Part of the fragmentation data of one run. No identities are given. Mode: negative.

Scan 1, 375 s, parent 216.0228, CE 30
Main peaks (>10%)	61.9867 / 114.0225 / 131.0482

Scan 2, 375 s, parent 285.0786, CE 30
Main peaks (>10%)	114.0240 / 131.0464

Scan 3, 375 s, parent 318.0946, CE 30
Main peaks (>10%)	60.9952 / 78.9602 / 96.9691 / 152.9982 / 171.0075 / 182.0544 / 197.0191 / 242.0791

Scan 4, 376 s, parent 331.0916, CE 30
Main peaks (>10%)	59.0163 / 127.0529 / 145.0611 / 248.9757

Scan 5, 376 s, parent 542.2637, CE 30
Main peaks (>10%)	542.3159 / 542.3417

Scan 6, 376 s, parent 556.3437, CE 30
Main peaks (>10%)	214.0483 / 556.3418

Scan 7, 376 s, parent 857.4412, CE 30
Main peaks (>10%)	813.3821 / 857.4520

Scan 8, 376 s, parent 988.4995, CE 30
Main peaks (>10%)	574.2996 / 988.4935

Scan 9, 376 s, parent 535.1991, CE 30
Main peaks (>10%)	128.0320 / 145.0689 / 181.0558 / 275.0960 / 517.1959

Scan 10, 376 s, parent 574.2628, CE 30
Main peaks (>10%)	258.1608 / 530.2911 / 574.2649

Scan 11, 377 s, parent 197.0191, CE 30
Main peaks (>10%)	59.0139 / 78.9605 / 116.9337 / 118.9262 / 119.0163 / 178.8921 / 178.9822
Other peaks (<10%)	119.0114 / 161.8921

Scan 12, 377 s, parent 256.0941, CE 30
Main peaks (>10%)	78.9587

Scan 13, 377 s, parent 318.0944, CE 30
Main peaks (>10%)	60.9932 / 78.9594 / 125.0013 / 152.9958 / 167.0063 / 171.0033 / 181.0239 / 197.0213
Other peaks (<10%)	123.9909 / 168.0469 / 226.0474

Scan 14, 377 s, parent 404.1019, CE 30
Main peaks (>10%)	61.9885
Other peaks (<10%)	258.1275

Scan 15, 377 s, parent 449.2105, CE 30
Main peaks (>10%)	127.0507 / 128.0363 / 147.0480 / 164.0697 / 231.1116 / 241.1359 / 242.1095 / 275.1015 / 284.1204 / 284.1388
Other peaks (<10%)	173.1099 / 198.1200 / 388.1930

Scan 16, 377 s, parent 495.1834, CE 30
Main peaks (>10%)	126.0573 / 153.0642

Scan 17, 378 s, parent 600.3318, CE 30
Main peaks (>10%)	258.1465 / 556.3091 / 600.3347

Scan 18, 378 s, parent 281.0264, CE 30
Main peaks (>10%)	116.9508 / 154.0615 / 156.9401
Other peaks (<10%)	44.0139

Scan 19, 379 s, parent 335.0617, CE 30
Main peaks (>10%)	115.0054 / 175.0272 / 188.9392 / 228.9388

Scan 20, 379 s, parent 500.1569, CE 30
Main peaks (>10%)	61.9901 / 128.0385 / 158.0455 / 284.1319 / 355.9396

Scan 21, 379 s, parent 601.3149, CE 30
Main peaks (>10%)	557.2955 / 583.3077 / 601.3112
Other peaks (<10%)	141.0150 / 258.1158 / 426.2312 / 482.2527 / 557.2278 / 583.3270

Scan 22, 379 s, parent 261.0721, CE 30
Main peaks (>10%)	59.0129 / 87.0141 / 99.0082

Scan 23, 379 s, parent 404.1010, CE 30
Main peaks (>10%)	61.9888

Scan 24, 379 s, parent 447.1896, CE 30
Main peaks (>10%)	104.0333 / 128.0365 / 145.0968 / 162.0440 / 241.0495 / 241.0573 / 241.0741 / 256.1238 / 447.1889
Other peaks (<10%)	61.9901 / 195.1165 / 221.0676

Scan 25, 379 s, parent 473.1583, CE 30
Main peaks (>10%)	131.0456
Other peaks (<10%)	113.0333 / 114.0177 / 161.0421 / 221.0677 / 429.2490

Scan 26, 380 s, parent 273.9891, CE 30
Main peaks (>10%)	168.0276

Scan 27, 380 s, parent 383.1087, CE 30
Main peaks (>10%)	59.0176 / 113.0179 / 134.0459 / 139.0307 / 241.0794 / 282.9657
Other peaks (<10%)	61.9884 / 197.0835 / 214.0572

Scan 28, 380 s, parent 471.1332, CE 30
Main peaks (>10%)	85.0300 / 129.0175 / 145.0625 / 388.8404
Other peaks (<10%)	71.0151 / 89.0211 / 101.0277

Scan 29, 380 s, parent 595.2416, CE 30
Main peaks (>10%)	595.2433
Other peaks (<10%)	171.0718 / 551.2662

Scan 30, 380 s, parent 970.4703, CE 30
Main peaks (>10%)	970.4694
Other peaks (<10%)	952.4401 / 952.4781

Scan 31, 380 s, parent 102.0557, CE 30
Main peaks (>10%)	61.9897

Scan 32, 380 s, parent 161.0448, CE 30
Main peaks (>10%)	59.0140

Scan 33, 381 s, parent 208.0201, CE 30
Main peaks (>10%)	61.9899 / 66.0006 / 168.0284

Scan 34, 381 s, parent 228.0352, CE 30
Main peaks (>10%)	100.0371 / 102.0564 / 166.0426 / 168.0253

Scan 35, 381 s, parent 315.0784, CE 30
Main peaks (>10%)	102.0547 / 128.0258 / 128.0380 / 146.0464 / 168.0289 / 279.0338
Other peaks (<10%)	143.1183 / 255.2268

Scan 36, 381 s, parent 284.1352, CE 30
Main peaks (>10%)	74.0256 / 104.0344 / 198.1211 / 198.1321 / 202.0040
Other peaks (<10%)	59.0148 / 127.0534

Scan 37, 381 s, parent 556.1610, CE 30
Main peaks (>10%)	214.0464
Other peaks (<10%)	140.0114

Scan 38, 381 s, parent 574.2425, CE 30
Main peaks (>10%)	359.0581 / 544.2397 / 574.2462
Other peaks (<10%)	156.0765 / 261.1254 / 530.2747 / 544.2230 / 544.2642

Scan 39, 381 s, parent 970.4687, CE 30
Main peaks (>10%)	970.4742
Other peaks (<10%)	934.4572 / 952.4306 / 952.4625 / 952.4832

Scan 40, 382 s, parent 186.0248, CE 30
Main peaks (>10%)	141.0134

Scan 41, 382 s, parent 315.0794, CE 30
Main peaks (>10%)	102.0551 / 128.0373 / 135.0279 / 145.0974 / 146.0457 / 168.0202 / 253.0648

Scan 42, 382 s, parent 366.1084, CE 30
Main peaks (>10%)	128.0330 / 186.0507 / 204.0621

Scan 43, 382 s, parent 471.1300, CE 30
Main peaks (>10%)	59.0146 / 129.0187 / 131.0420
Other peaks (<10%)	85.0281

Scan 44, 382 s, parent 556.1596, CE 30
Main peaks (>10%)	214.0492
Other peaks (<10%)	455.9417

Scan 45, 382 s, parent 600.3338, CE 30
Main peaks (>10%)	570.3240 / 600.3378
Other peaks (<10%)	258.1801 / 556.3009 / 556.3197 / 582.1053 / 582.3068

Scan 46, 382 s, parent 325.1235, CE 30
Main peaks (>10%)	127.0510 / 145.0611
Other peaks (<10%)	109.0389 / 128.0338

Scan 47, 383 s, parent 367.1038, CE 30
Main peaks (>10%)	367.1077
Other peaks (<10%)	59.0160 / 179.0594 / 187.0446 / 203.0240 / 205.0496 / 349.0928

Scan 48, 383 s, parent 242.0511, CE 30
Main peaks (>10%)	61.9887

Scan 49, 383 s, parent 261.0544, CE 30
Main peaks (>10%)	71.0110 / 80.9175 / 87.0037 / 102.0558 / 141.0034 / 161.0440

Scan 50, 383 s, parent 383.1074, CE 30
Main peaks (>10%)	113.0158 / 134.0466 / 139.0332 / 182.0642 / 241.0737

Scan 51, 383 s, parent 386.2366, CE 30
Main peaks (>10%)	145.1028 / 146.0476 / 386.2342

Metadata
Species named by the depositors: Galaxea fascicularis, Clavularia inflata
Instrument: ABI Sciex 6600 TripleTOF
Study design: Two symbiotic corals, the stony coral Galaxea fascicularis and the soft coral Clavularia inflata, were exposed to acute heat stress (33 °C for 72 h) or kept at 27 °C. Whole holobiont metabolomes were compared to identify lineage-specific thermal responses.
Preparation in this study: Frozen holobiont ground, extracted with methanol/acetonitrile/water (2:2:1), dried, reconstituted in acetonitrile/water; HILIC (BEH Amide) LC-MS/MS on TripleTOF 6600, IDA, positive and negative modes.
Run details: method: HILIC, negative mode; material: whole coral holobiont; treatment: heat stress (33 °C); time: 72 h
Dataset: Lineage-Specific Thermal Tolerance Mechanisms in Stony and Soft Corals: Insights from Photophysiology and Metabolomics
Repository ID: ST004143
